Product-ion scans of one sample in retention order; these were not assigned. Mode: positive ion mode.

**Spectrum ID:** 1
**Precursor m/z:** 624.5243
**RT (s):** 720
[624.523,100.0] | [296.292,9.1] | [283.261,8.2]
//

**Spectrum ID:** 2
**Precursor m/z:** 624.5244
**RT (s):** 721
[623.521,100.0] | [624.522,45.5]
//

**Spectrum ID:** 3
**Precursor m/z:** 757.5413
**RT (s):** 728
[757.539,100.0] | [228.204,6.6] | [184.070,6.0] | [227.197,5.0]
//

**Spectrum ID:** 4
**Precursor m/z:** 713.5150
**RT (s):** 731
[713.516,100.0]
//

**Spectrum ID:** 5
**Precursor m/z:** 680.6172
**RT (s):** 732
[309.278,100.0] | [283.263,87.9] | [680.617,43.2] | [297.277,32.1] |
[284.267,18.1] | [310.283,17.0] | [311.291,10.6] | [295.264,5.9] |
[298.278,5.5]
//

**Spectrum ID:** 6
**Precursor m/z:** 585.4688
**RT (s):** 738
[585.469,100.0] | [583.453,7.5]
//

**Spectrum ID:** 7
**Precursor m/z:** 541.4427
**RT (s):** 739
[541.442,100.0] | [539.427,13.6] | [539.585,4.9]
//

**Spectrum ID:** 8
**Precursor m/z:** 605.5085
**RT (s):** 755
[605.508,100.0] | [295.309,7.1] | [323.341,5.3] | [603.403,5.3] |
[310.311,4.6]
//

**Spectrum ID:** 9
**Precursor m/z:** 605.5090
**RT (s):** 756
[605.510,100.0] | [323.342,5.4] | [295.309,4.6] | [603.412,3.6]
//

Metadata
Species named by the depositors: Homo sapiens
MS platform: maXis
Health: no asthma
Material: child mattress dust
Dataset: Mattress Dust
Keywords: asthma
